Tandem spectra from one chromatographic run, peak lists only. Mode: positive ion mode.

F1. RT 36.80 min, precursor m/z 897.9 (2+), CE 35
(447.3 | 13)
(633.6 | 11)
(677.2 | 6)
(690.5 | 24)
(759.8 | 7)
(774.2 | 11)
(775.9 | 9)
(777.5 | 100)
(778.6 | 9)
(798.4 | 14)
(850.7 | 5)
(859.8 | 7)
(867.0 | 6)
(868.6 | 7)
(869.3 | 8)
(870.2 | 7)
(871.0 | 7)
(873.8 | 9)
(876.2 | 10)
(877.2 | 12)
(878.7 | 23)
(879.9 | 51)
(880.6 | 26)
(882.3 | 8)
(882.9 | 7)
(884.9 | 8)
(885.8 | 15)
(887.7 | 8)
(1000.4 | 39)
(1001.3 | 13)
(1003.8 | 9)
(1018.4 | 9)
(1087.4 | 9)
(1105.6 | 7)
(1129.0 | 6)
(1330.7 | 20)

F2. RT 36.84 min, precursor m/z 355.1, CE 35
(211.1 | 2)
(267.0 | 100)
(284.4 | 4)
(285.0 | 11)
(336.3 | 2)
(337.1 | 7)
(339.0 | 5)

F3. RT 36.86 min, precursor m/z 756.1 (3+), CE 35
(504.6 | 19)
(588.4 | 20)
(596.8 | 38)
(630.5 | 21)
(631.1 | 35)
(639.3 | 37)
(644.3 | 29)
(645.1 | 31)
(653.5 | 30)
(702.2 | 22)
(710.3 | 18)
(711.4 | 25)
(719.8 | 26)
(735.8 | 27)
(738.0 | 43)
(741.3 | 44)
(742.3 | 22)
(744.3 | 84)
(745.0 | 39)
(816.5 | 19)
(825.6 | 28)
(846.5 | 20)
(865.2 | 17)
(892.8 | 18)
(901.3 | 19)
(939.2 | 23)
(961.6 | 100)
(962.7 | 32)
(995.5 | 38)
(1004.2 | 46)
(1012.1 | 18)
(1020.8 | 37)
(1051.4 | 30)
(1052.3 | 40)
(1060.7 | 76)
(1074.7 | 21)

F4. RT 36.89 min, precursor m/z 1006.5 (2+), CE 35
(779.4 | 17)
(783.8 | 22)
(833.6 | 19)
(838.0 | 20)
(840.3 | 13)
(848.7 | 36)
(874.5 | 14)
(878.6 | 69)
(879.7 | 20)
(888.5 | 19)
(892.6 | 23)
(896.2 | 71)
(897.1 | 27)
(905.1 | 56)
(906.0 | 15)
(953.6 | 47)
(962.0 | 41)
(962.6 | 25)
(966.2 | 15)
(980.3 | 14)
(984.2 | 20)
(988.6 | 100)
(989.6 | 87)
(990.8 | 14)
(991.5 | 40)
(992.2 | 22)
(1120.7 | 34)
(1121.8 | 41)
(1134.6 | 33)
(1135.8 | 18)
(1291.6 | 16)
(1420.8 | 25)
(1548.8 | 24)
(1549.8 | 19)
(1695.8 | 22)
(1696.7 | 18)

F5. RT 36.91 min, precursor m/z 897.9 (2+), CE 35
(447.3 | 23)
(633.3 | 10)
(660.5 | 6)
(690.5 | 29)
(691.5 | 9)
(759.6 | 8)
(777.0 | 18)
(777.6 | 100)
(778.6 | 27)
(853.6 | 8)
(854.4 | 9)
(862.4 | 8)
(869.4 | 12)
(870.4 | 8)
(872.4 | 13)
(873.4 | 9)
(874.7 | 8)
(879.8 | 36)
(880.8 | 52)
(881.8 | 11)
(882.7 | 8)
(886.0 | 7)
(887.5 | 8)
(982.4 | 7)
(983.3 | 7)
(1000.0 | 7)
(1000.6 | 26)
(1001.6 | 13)
(1003.6 | 14)
(1018.6 | 15)
(1019.5 | 6)
(1087.6 | 10)
(1105.4 | 12)
(1144.5 | 7)
(1330.8 | 7)
(1331.6 | 8)

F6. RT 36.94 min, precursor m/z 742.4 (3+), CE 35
(387.4 | 15)
(417.4 | 24)
(496.4 | 22)
(530.3 | 26)
(560.7 | 23)
(606.0 | 15)
(618.1 | 18)
(627.3 | 20)
(628.4 | 24)
(649.2 | 16)
(658.5 | 18)
(663.3 | 16)
(666.9 | 27)
(667.7 | 52)
(676.6 | 59)
(677.4 | 52)
(683.3 | 18)
(710.9 | 52)
(719.0 | 16)
(723.4 | 23)
(724.2 | 100)
(732.5 | 28)
(766.6 | 33)
(805.7 | 31)
(840.1 | 15)
(878.7 | 26)
(896.8 | 23)
(905.1 | 29)
(961.8 | 17)
(990.8 | 16)
(991.6 | 17)
(997.7 | 15)
(1018.7 | 16)
(1032.7 | 14)
(1105.6 | 20)
(1120.8 | 27)

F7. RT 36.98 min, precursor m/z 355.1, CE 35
(267.0 | 100)
(285.0 | 16)
(337.0 | 6)
(338.9 | 5)

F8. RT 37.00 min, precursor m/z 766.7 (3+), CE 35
(596.7 | 24)
(605.7 | 25)
(606.5 | 7)
(631.7 | 8)
(639.4 | 7)
(644.4 | 10)
(645.2 | 12)
(653.3 | 27)
(654.2 | 15)
(662.2 | 13)
(710.9 | 14)
(719.4 | 14)
(720.1 | 12)
(746.5 | 14)
(749.3 | 18)
(750.1 | 15)
(755.4 | 90)
(825.4 | 8)
(834.4 | 8)
(862.7 | 15)
(882.2 | 13)
(956.1 | 8)
(975.6 | 19)
(976.6 | 19)
(977.6 | 39)
(978.7 | 14)
(1011.9 | 11)
(1021.0 | 19)
(1060.4 | 16)
(1061.3 | 13)
(1068.1 | 9)
(1068.9 | 48)
(1069.7 | 33)
(1077.4 | 100)
(1078.1 | 63)
(1090.7 | 9)

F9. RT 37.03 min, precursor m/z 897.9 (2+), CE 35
(447.1 | 11)
(633.4 | 18)
(690.5 | 29)
(759.5 | 7)
(774.3 | 17)
(777.5 | 100)
(798.5 | 10)
(817.7 | 7)
(835.5 | 9)
(847.6 | 8)
(852.0 | 8)
(855.8 | 8)
(861.4 | 16)
(869.6 | 8)
(872.9 | 8)
(875.4 | 8)
(876.3 | 11)
(878.2 | 8)
(879.4 | 33)
(880.3 | 51)
(882.0 | 10)
(886.0 | 9)
(887.7 | 13)
(962.8 | 7)
(972.6 | 12)
(1000.6 | 41)
(1001.9 | 8)
(1003.7 | 12)
(1018.3 | 14)
(1080.3 | 7)
(1086.9 | 12)
(1087.7 | 6)
(1147.5 | 6)
(1202.4 | 7)
(1331.1 | 11)
(1348.6 | 9)

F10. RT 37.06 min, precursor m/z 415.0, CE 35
(327.0 | 100)
(344.9 | 7)
(369.2 | 2)
(371.3 | 2)
(379.0 | 2)
(395.2 | 2)
(396.4 | 10)
(397.2 | 15)
(399.3 | 4)

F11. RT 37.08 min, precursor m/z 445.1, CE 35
(283.1 | 3)
(311.1 | 5)
(329.3 | 2)
(341.1 | 19)
(349.1 | 3)
(350.5 | 2)
(351.2 | 5)
(356.6 | 3)
(357.4 | 2)
(371.2 | 3)
(382.6 | 4)
(385.1 | 2)
(386.2 | 6)
(399.1 | 3)
(401.0 | 7)
(404.2 | 2)
(407.0 | 3)
(409.0 | 8)
(417.3 | 2)
(425.1 | 6)
(426.4 | 16)
(427.1 | 36)
(429.0 | 100)
(444.9 | 6)

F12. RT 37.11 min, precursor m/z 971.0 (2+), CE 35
(595.2 | 10)
(664.4 | 14)
(708.2 | 8)
(766.5 | 9)
(775.2 | 10)
(779.5 | 14)
(821.4 | 18)
(831.0 | 11)
(832.0 | 7)
(834.7 | 8)
(839.9 | 40)
(840.5 | 16)
(848.7 | 52)
(878.5 | 45)
(879.5 | 15)
(883.1 | 8)
(887.8 | 13)
(891.3 | 17)
(896.0 | 16)
(896.8 | 59)
(905.2 | 100)
(906.2 | 9)
(950.3 | 22)
(953.2 | 14)
(954.2 | 22)
(991.5 | 19)
(992.5 | 9)
(1046.7 | 7)
(1063.6 | 28)
(1064.7 | 12)
(1120.7 | 52)
(1121.8 | 20)
(1291.6 | 13)
(1420.9 | 18)
(1548.8 | 21)
(1549.9 | 10)

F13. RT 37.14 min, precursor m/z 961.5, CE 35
(343.2 | 13)
(373.4 | 12)
(441.1 | 21)
(456.2 | 13)
(473.2 | 15)
(504.3 | 32)
(526.3 | 28)
(554.3 | 35)
(570.3 | 15)
(571.4 | 23)
(572.3 | 27)
(586.3 | 13)
(587.2 | 20)
(589.4 | 32)
(617.5 | 79)
(639.7 | 15)
(656.6 | 16)
(657.4 | 29)
(667.3 | 33)
(684.7 | 22)
(685.4 | 93)
(702.4 | 100)
(770.4 | 27)
(787.4 | 13)
(798.2 | 64)
(815.3 | 39)
(846.0 | 15)
(846.7 | 92)
(897.6 | 16)
(911.7 | 23)
(914.3 | 13)
(928.5 | 17)
(932.7 | 12)
(942.9 | 28)
(943.7 | 51)
(944.6 | 65)

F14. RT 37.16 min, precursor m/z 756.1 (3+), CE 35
(504.3 | 18)
(597.4 | 22)
(630.7 | 34)
(631.4 | 27)
(636.7 | 27)
(639.7 | 77)
(644.8 | 33)
(653.3 | 32)
(702.9 | 17)
(711.0 | 40)
(736.0 | 33)
(737.9 | 56)
(738.7 | 45)
(741.4 | 42)
(744.2 | 65)
(745.1 | 32)
(746.7 | 30)
(846.5 | 25)
(873.3 | 23)
(892.8 | 22)
(901.6 | 56)
(938.6 | 48)
(939.6 | 17)
(961.6 | 100)
(962.6 | 36)
(978.0 | 18)
(986.9 | 19)
(994.7 | 25)
(995.6 | 56)
(1003.8 | 20)
(1020.6 | 45)
(1051.9 | 32)
(1052.7 | 19)
(1060.4 | 34)
(1061.0 | 47)
(1074.8 | 17)

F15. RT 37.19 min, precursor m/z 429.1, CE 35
(318.9 | 6)
(341.1 | 100)
(358.6 | 10)
(393.1 | 2)
(410.2 | 4)
(411.1 | 11)

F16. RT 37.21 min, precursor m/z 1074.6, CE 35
(458.3 | 28)
(526.3 | 27)
(542.5 | 22)
(570.3 | 26)
(586.5 | 21)
(603.1 | 20)
(617.5 | 25)
(639.5 | 27)
(667.3 | 39)
(685.4 | 36)
(700.4 | 21)
(702.5 | 32)
(753.2 | 21)
(770.5 | 51)
(797.9 | 42)
(798.6 | 55)
(815.6 | 81)
(846.7 | 82)
(893.4 | 35)
(902.7 | 20)
(911.4 | 44)
(933.7 | 31)
(959.9 | 30)
(975.1 | 32)
(980.3 | 23)
(996.6 | 20)
(1007.2 | 31)
(1010.6 | 27)
(1042.4 | 28)
(1043.3 | 38)
(1044.2 | 27)
(1052.8 | 57)
(1053.7 | 21)
(1055.8 | 100)
(1056.5 | 89)
(1057.4 | 31)

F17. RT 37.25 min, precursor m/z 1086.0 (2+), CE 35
(893.3 | 6)
(938.8 | 3)
(946.6 | 8)
(947.5 | 5)
(964.5 | 100)
(1005.1 | 3)
(1007.6 | 2)
(1030.8 | 3)
(1039.6 | 3)
(1040.5 | 4)
(1048.6 | 9)
(1059.4 | 3)
(1067.4 | 3)
(1068.4 | 13)
(1189.6 | 20)
(1190.6 | 16)
(1207.5 | 99)
(1208.5 | 3)
(1278.8 | 8)
(1467.6 | 4)
(1595.7 | 3)
(1676.8 | 4)
(1677.7 | 2)
(1694.7 | 11)
(1781.7 | 3)

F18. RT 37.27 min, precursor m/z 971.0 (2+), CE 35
(664.5 | 19)
(666.2 | 11)
(689.4 | 15)
(775.0 | 17)
(779.5 | 14)
(783.4 | 14)
(790.0 | 14)
(800.4 | 11)
(821.4 | 20)
(831.6 | 16)
(839.8 | 50)
(848.5 | 100)
(873.7 | 11)
(877.9 | 14)
(878.6 | 82)
(882.7 | 16)
(887.4 | 17)
(891.1 | 39)
(896.3 | 91)
(905.1 | 93)
(906.2 | 11)
(914.7 | 24)
(933.3 | 14)
(944.9 | 11)
(950.4 | 41)
(952.3 | 13)
(953.2 | 29)
(954.1 | 19)
(956.8 | 12)
(991.7 | 30)
(1063.5 | 47)
(1120.8 | 76)
(1291.8 | 20)
(1420.7 | 31)
(1548.3 | 13)
(1548.9 | 28)

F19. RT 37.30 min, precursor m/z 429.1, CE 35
(209.0 | 2)
(319.0 | 5)
(341.0 | 100)
(358.6 | 11)
(410.3 | 4)
(411.1 | 15)

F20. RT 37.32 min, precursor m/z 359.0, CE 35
(147.1 | 4)
(212.0 | 4)
(213.1 | 2)
(245.0 | 3)
(265.0 | 4)
(268.5 | 5)
(269.2 | 13)
(270.0 | 17)
(271.0 | 5)
(287.4 | 4)
(289.0 | 2)
(299.0 | 2)
(301.1 | 2)
(313.2 | 5)
(315.0 | 9)
(318.2 | 4)
(323.0 | 5)
(327.0 | 10)
(338.0 | 4)
(339.1 | 4)
(340.3 | 17)
(341.0 | 100)
(342.1 | 5)
(343.1 | 3)
(359.0 | 9)

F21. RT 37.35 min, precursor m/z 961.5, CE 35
(343.0 | 26)
(345.3 | 15)
(413.1 | 14)
(440.5 | 18)
(441.3 | 18)
(473.0 | 14)
(496.5 | 14)
(504.4 | 23)
(526.0 | 36)
(554.1 | 33)
(570.4 | 22)
(571.3 | 16)
(572.1 | 22)
(587.3 | 17)
(589.2 | 42)
(617.4 | 46)
(639.4 | 17)
(657.2 | 15)
(667.3 | 53)
(684.6 | 29)
(685.3 | 97)
(702.5 | 100)
(770.7 | 14)
(798.5 | 32)
(815.3 | 17)
(825.2 | 15)
(846.1 | 21)
(846.7 | 61)
(903.3 | 18)
(906.6 | 18)
(911.4 | 17)
(913.2 | 16)
(915.1 | 14)
(942.6 | 28)
(943.5 | 45)
(944.6 | 86)

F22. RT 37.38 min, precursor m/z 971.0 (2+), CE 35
(595.3 | 18)
(664.5 | 21)
(766.7 | 12)
(774.8 | 21)
(779.4 | 22)
(792.3 | 14)
(821.3 | 24)
(839.5 | 20)
(840.4 | 57)
(848.2 | 25)
(848.9 | 100)
(878.4 | 93)
(879.5 | 20)
(887.6 | 31)
(891.3 | 43)
(896.4 | 89)
(897.2 | 36)
(904.8 | 71)
(905.6 | 62)
(944.5 | 12)
(950.6 | 41)
(951.5 | 17)
(952.9 | 16)
(953.8 | 36)
(991.5 | 33)
(992.7 | 14)
(1046.7 | 18)
(1063.6 | 48)
(1064.7 | 25)
(1120.6 | 82)
(1121.8 | 22)
(1162.4 | 14)
(1277.6 | 13)
(1291.8 | 20)
(1420.7 | 19)
(1548.8 | 19)

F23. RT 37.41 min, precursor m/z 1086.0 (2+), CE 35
(477.1 | 3)
(504.1 | 2)
(893.5 | 3)
(899.3 | 3)
(921.0 | 3)
(939.0 | 5)
(944.6 | 3)
(946.7 | 10)
(948.1 | 3)
(949.3 | 3)
(961.8 | 4)
(964.6 | 89)
(965.6 | 2)
(969.8 | 2)
(1004.9 | 3)
(1007.6 | 3)
(1032.8 | 3)
(1034.3 | 7)
(1038.8 | 2)
(1039.7 | 4)
(1046.4 | 3)
(1048.5 | 10)
(1053.9 | 2)
(1059.7 | 7)
(1062.2 | 3)
(1067.3 | 5)
(1068.4 | 25)
(1069.3 | 9)
(1144.6 | 2)
(1189.7 | 24)
(1190.7 | 15)
(1207.6 | 100)
(1279.0 | 5)
(1595.8 | 3)
(1694.9 | 8)
(1819.2 | 3)

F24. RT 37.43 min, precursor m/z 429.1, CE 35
(319.0 | 5)
(341.1 | 100)
(358.1 | 6)
(358.7 | 8)
(410.5 | 8)
(411.2 | 11)

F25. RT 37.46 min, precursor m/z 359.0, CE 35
(147.2 | 3)
(212.1 | 4)
(224.9 | 4)
(244.9 | 3)
(246.3 | 2)
(265.1 | 6)
(268.0 | 5)
(269.1 | 12)
(270.1 | 19)
(271.0 | 6)
(273.2 | 2)
(286.5 | 3)
(287.8 | 4)
(299.2 | 4)
(303.2 | 3)
(313.1 | 3)
(314.2 | 3)
(315.2 | 7)
(316.1 | 3)
(318.0 | 5)
(323.0 | 4)
(327.1 | 8)
(331.3 | 2)
(339.0 | 8)
(340.3 | 17)
(341.1 | 100)
(342.2 | 8)
(358.8 | 8)

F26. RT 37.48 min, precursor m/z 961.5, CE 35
(373.1 | 9)
(441.4 | 13)
(458.1 | 11)
(504.3 | 16)
(526.3 | 13)
(554.0 | 10)
(570.5 | 14)
(571.5 | 24)
(572.3 | 26)
(589.3 | 25)
(617.6 | 38)
(639.3 | 18)
(657.0 | 20)
(667.2 | 33)
(683.0 | 12)
(684.4 | 27)
(685.4 | 51)
(700.2 | 17)
(702.3 | 68)
(779.9 | 14)
(787.4 | 10)
(798.4 | 21)
(815.6 | 12)
(846.5 | 60)
(893.9 | 11)
(896.6 | 11)
(897.8 | 10)
(899.4 | 22)
(903.5 | 100)
(911.1 | 13)
(914.6 | 10)
(925.2 | 15)
(928.5 | 29)
(929.9 | 10)
(943.3 | 33)
(944.3 | 43)

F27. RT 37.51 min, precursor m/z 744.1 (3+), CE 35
(379.8 | 9)
(584.4 | 11)
(593.4 | 25)
(594.1 | 7)
(601.4 | 15)
(640.8 | 7)
(641.7 | 6)
(649.9 | 17)
(650.5 | 9)
(655.4 | 6)
(658.2 | 16)
(684.7 | 13)
(693.5 | 9)
(714.7 | 14)
(719.2 | 16)
(726.1 | 12)
(727.0 | 9)
(728.2 | 30)
(732.4 | 49)
(758.5 | 30)
(759.5 | 10)
(780.2 | 42)
(836.9 | 26)
(845.6 | 30)
(846.6 | 8)
(894.0 | 12)
(932.5 | 35)
(933.7 | 9)
(951.2 | 8)
(951.8 | 15)
(990.8 | 6)
(1000.0 | 14)
(1008.6 | 100)
(1009.3 | 90)
(1045.7 | 23)
(1046.7 | 9)

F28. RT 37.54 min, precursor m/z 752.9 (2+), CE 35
(442.1 | 13)
(555.3 | 28)
(580.3 | 10)
(630.1 | 28)
(638.0 | 16)
(638.8 | 9)
(642.3 | 13)
(658.8 | 14)
(672.7 | 15)
(678.1 | 15)
(684.3 | 52)
(686.9 | 100)
(689.4 | 9)
(692.5 | 10)
(695.8 | 10)
(698.8 | 15)
(710.6 | 9)
(716.1 | 22)
(717.7 | 10)
(718.8 | 12)
(730.1 | 13)
(730.9 | 16)
(731.8 | 11)
(733.3 | 18)
(734.2 | 32)
(735.0 | 28)
(736.3 | 21)
(737.7 | 19)
(740.4 | 23)
(821.4 | 58)
(950.4 | 47)
(984.5 | 10)
(1063.5 | 40)
(1259.6 | 35)
(1355.7 | 10)
(1372.6 | 39)

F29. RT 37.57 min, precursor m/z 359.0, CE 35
(147.2 | 3)
(212.2 | 7)
(213.0 | 2)
(225.0 | 4)
(245.1 | 3)
(246.2 | 3)
(265.1 | 2)
(267.9 | 8)
(269.1 | 16)
(270.1 | 26)
(271.0 | 10)
(286.9 | 2)
(287.9 | 4)
(300.2 | 3)
(301.2 | 2)
(311.3 | 2)
(313.3 | 2)
(314.4 | 3)
(315.1 | 6)
(317.1 | 3)
(318.0 | 7)
(320.9 | 4)
(323.2 | 3)
(324.1 | 3)
(326.9 | 7)
(330.1 | 2)
(331.1 | 3)
(338.1 | 2)
(338.9 | 4)
(340.5 | 45)
(341.2 | 100)
(342.1 | 10)
(343.1 | 2)

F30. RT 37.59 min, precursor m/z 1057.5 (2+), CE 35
(671.2 | 6)
(685.1 | 6)
(741.9 | 5)
(875.6 | 6)
(883.5 | 10)
(889.5 | 10)
(890.6 | 5)
(907.5 | 64)
(919.6 | 6)
(933.6 | 5)
(939.0 | 15)
(943.3 | 6)
(979.5 | 7)
(987.4 | 5)
(991.1 | 9)
(994.9 | 6)
(996.2 | 6)
(1003.8 | 5)
(1007.4 | 9)
(1020.6 | 5)
(1026.1 | 7)
(1031.7 | 6)
(1032.7 | 7)
(1039.6 | 35)
(1040.6 | 13)
(1042.5 | 13)
(1045.0 | 6)
(1076.7 | 5)
(1144.4 | 5)
(1189.3 | 15)
(1190.9 | 14)
(1207.6 | 100)
(1221.7 | 5)
(1247.8 | 7)
(1321.5 | 9)
(1322.2 | 6)

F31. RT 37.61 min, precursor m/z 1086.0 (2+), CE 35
(772.9 | 19)
(812.2 | 19)
(821.4 | 16)
(846.8 | 16)
(901.2 | 27)
(939.4 | 27)
(941.5 | 19)
(946.8 | 27)
(953.3 | 19)
(954.3 | 18)
(962.9 | 16)
(971.4 | 22)
(972.8 | 44)
(978.6 | 14)
(990.7 | 13)
(997.6 | 23)
(1012.3 | 13)
(1019.6 | 16)
(1023.9 | 15)
(1032.6 | 15)
(1040.0 | 29)
(1041.9 | 15)
(1054.2 | 42)
(1055.2 | 20)
(1061.2 | 18)
(1063.5 | 28)
(1067.5 | 63)
(1068.6 | 100)
(1069.7 | 32)
(1121.9 | 16)
(1204.5 | 15)
(1207.8 | 16)
(1241.5 | 13)
(1307.7 | 13)
(1329.8 | 17)
(1490.5 | 33)

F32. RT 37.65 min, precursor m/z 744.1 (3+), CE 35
(379.7 | 11)
(584.6 | 9)
(593.4 | 34)
(594.0 | 13)
(601.4 | 18)
(641.1 | 7)
(649.9 | 22)
(650.6 | 17)
(693.8 | 18)
(694.8 | 7)
(697.9 | 7)
(714.6 | 10)
(715.3 | 7)
(718.9 | 13)
(725.7 | 9)
(726.5 | 19)
(727.7 | 19)
(728.4 | 12)
(732.4 | 47)
(758.5 | 30)
(759.5 | 12)
(780.4 | 24)
(836.9 | 32)
(845.6 | 29)
(846.7 | 11)
(894.2 | 10)
(932.5 | 41)
(933.7 | 10)
(951.1 | 11)
(951.8 | 10)
(991.1 | 9)
(1000.0 | 10)
(1008.7 | 100)
(1009.3 | 79)
(1045.7 | 25)
(1046.8 | 9)

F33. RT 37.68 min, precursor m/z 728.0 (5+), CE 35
(379.9 | 22)
(573.6 | 17)
(590.4 | 15)
(648.8 | 82)
(649.9 | 24)
(655.9 | 35)
(677.0 | 70)
(687.8 | 20)
(693.4 | 28)
(694.2 | 26)
(698.9 | 45)
(710.2 | 37)
(714.2 | 40)
(715.0 | 17)
(716.0 | 38)
(717.0 | 17)
(717.6 | 25)
(754.5 | 32)
(758.4 | 45)
(762.0 | 18)
(763.2 | 17)
(774.9 | 16)
(780.0 | 47)
(780.8 | 23)
(811.6 | 20)
(845.6 | 24)
(864.9 | 24)
(896.7 | 16)
(902.4 | 38)
(903.1 | 17)
(925.7 | 17)
(931.6 | 42)
(954.6 | 60)
(960.5 | 100)
(983.5 | 30)
(1008.8 | 18)

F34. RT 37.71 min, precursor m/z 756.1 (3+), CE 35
(340.1 | 22)
(579.2 | 25)
(597.1 | 40)
(617.6 | 27)
(630.7 | 32)
(631.6 | 23)
(636.8 | 28)
(639.3 | 40)
(640.1 | 44)
(644.6 | 27)
(667.4 | 62)
(690.7 | 23)
(699.4 | 36)
(702.3 | 22)
(733.4 | 22)
(735.8 | 29)
(738.0 | 58)
(738.8 | 26)
(741.5 | 40)
(744.5 | 68)
(746.6 | 44)
(747.2 | 57)
(844.6 | 52)
(846.5 | 36)
(882.0 | 23)
(901.9 | 42)
(938.7 | 29)
(947.9 | 30)
(961.6 | 100)
(995.7 | 37)
(1004.5 | 31)
(1009.8 | 27)
(1020.4 | 27)
(1021.3 | 28)
(1060.5 | 30)
(1171.7 | 35)

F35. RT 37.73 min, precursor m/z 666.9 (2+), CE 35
(288.3 | 15)
(307.3 | 11)
(334.2 | 18)
(352.4 | 16)
(406.0 | 9)
(414.3 | 17)
(480.2 | 14)
(526.1 | 9)
(530.3 | 25)
(534.4 | 29)
(543.9 | 12)
(551.4 | 9)
(554.5 | 12)
(572.2 | 9)
(577.3 | 44)
(578.6 | 10)
(592.2 | 14)
(593.0 | 12)
(595.3 | 15)
(601.3 | 27)
(606.1 | 9)
(607.0 | 10)
(608.4 | 9)
(621.4 | 9)
(630.1 | 11)
(631.3 | 27)
(639.0 | 13)
(646.0 | 16)
(647.4 | 23)
(648.2 | 66)
(649.3 | 100)
(650.7 | 15)
(657.5 | 19)
(889.6 | 11)
(1045.7 | 11)
(1118.7 | 19)

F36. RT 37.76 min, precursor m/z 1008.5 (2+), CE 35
(601.4 | 6)
(657.3 | 8)
(758.6 | 19)
(780.4 | 9)
(781.6 | 7)
(827.4 | 6)
(836.7 | 52)
(845.6 | 14)
(846.7 | 7)
(891.5 | 9)
(892.6 | 8)
(897.3 | 7)
(921.7 | 6)
(922.5 | 15)
(932.7 | 36)
(933.7 | 12)
(942.9 | 10)
(951.3 | 72)
(962.9 | 8)
(971.1 | 9)
(971.7 | 35)
(972.6 | 8)
(980.7 | 6)
(985.2 | 6)
(986.8 | 9)
(989.8 | 24)
(990.9 | 100)
(993.5 | 6)
(1045.6 | 33)
(1046.5 | 14)
(1084.6 | 21)
(1201.8 | 36)
(1202.9 | 8)
(1258.8 | 6)
(1314.8 | 14)
(1428.1 | 6)

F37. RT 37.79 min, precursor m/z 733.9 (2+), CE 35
(480.3 | 5)
(487.3 | 4)
(517.8 | 3)
(522.7 | 4)
(536.8 | 7)
(545.5 | 5)
(554.6 | 6)
(566.3 | 3)
(575.5 | 19)
(579.4 | 14)
(593.5 | 3)
(601.7 | 5)
(602.8 | 5)
(609.9 | 11)
(611.0 | 4)
(612.0 | 5)
(618.9 | 19)
(620.5 | 9)
(636.8 | 3)
(645.8 | 12)
(650.6 | 11)
(654.4 | 23)
(659.4 | 52)
(668.4 | 100)
(707.5 | 6)
(716.1 | 6)
(757.6 | 5)
(822.5 | 6)
(858.5 | 4)
(921.6 | 12)
(973.5 | 8)
(987.6 | 4)
(1034.7 | 17)
(1072.5 | 4)
(1102.6 | 5)
(1149.7 | 9)

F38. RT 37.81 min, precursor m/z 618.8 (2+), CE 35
(480.2 | 8)
(490.9 | 13)
(495.0 | 6)
(496.1 | 21)
(503.9 | 21)
(505.1 | 43)
(511.8 | 8)
(512.9 | 8)
(517.8 | 12)
(548.6 | 6)
(551.4 | 8)
(552.3 | 13)
(553.3 | 13)
(554.9 | 7)
(560.5 | 14)
(561.4 | 17)
(562.4 | 16)
(566.4 | 27)
(569.4 | 11)
(579.4 | 27)
(587.2 | 7)
(596.1 | 18)
(600.0 | 8)
(601.0 | 34)
(604.9 | 30)
(609.9 | 100)
(658.4 | 14)
(757.5 | 7)
(794.6 | 15)
(804.5 | 6)
(822.5 | 6)
(872.5 | 12)
(909.5 | 15)
(921.6 | 8)
(1024.7 | 9)
(1034.7 | 7)

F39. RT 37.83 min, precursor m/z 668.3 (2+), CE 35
(461.2 | 14)
(517.9 | 10)
(522.8 | 12)
(536.8 | 25)
(545.5 | 22)
(553.5 | 19)
(554.6 | 37)
(561.4 | 12)
(567.4 | 10)
(575.4 | 61)
(578.7 | 12)
(579.3 | 40)
(593.2 | 26)
(596.7 | 16)
(602.0 | 20)
(602.8 | 18)
(610.1 | 24)
(611.0 | 15)
(612.0 | 35)
(615.9 | 11)
(618.8 | 48)
(625.0 | 10)
(645.6 | 53)
(649.5 | 23)
(650.6 | 100)
(654.5 | 71)
(659.4 | 68)
(707.6 | 28)
(757.5 | 29)
(822.5 | 20)
(893.5 | 16)
(921.6 | 35)
(973.6 | 13)
(1008.7 | 18)
(1034.6 | 13)
(1149.8 | 11)

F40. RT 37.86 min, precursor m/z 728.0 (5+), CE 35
(379.7 | 15)
(613.7 | 22)
(639.9 | 20)
(648.9 | 53)
(668.9 | 29)
(677.0 | 20)
(682.0 | 16)
(683.8 | 34)
(687.7 | 17)
(692.3 | 26)
(693.4 | 28)
(697.3 | 17)
(698.8 | 25)
(699.7 | 14)
(705.8 | 30)
(706.9 | 15)
(707.9 | 20)
(709.5 | 65)
(710.4 | 100)
(711.1 | 17)
(711.7 | 21)
(714.8 | 16)
(715.9 | 18)
(717.4 | 23)
(718.8 | 44)
(746.0 | 23)
(754.5 | 33)
(758.6 | 22)
(762.2 | 16)
(780.1 | 23)
(811.3 | 27)
(902.4 | 61)
(931.5 | 29)
(960.4 | 19)
(983.1 | 45)
(983.9 | 18)

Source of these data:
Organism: Homo sapiens
MS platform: Thermo LTQ XL
Study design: In-gel proteomic characterization of pooled exercise-induced sweat to deepen coverage of the sweat protein content. Pooled sweat was separated on two SDS-PAGE gels with different loading (peptide-based vs protein-based), and gel slices were analysed.
Sample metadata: fraction: gel slice S; method: gel loaded with 2ug_Protein; material: sweat; treatment: exercise on treadmill
Dataset: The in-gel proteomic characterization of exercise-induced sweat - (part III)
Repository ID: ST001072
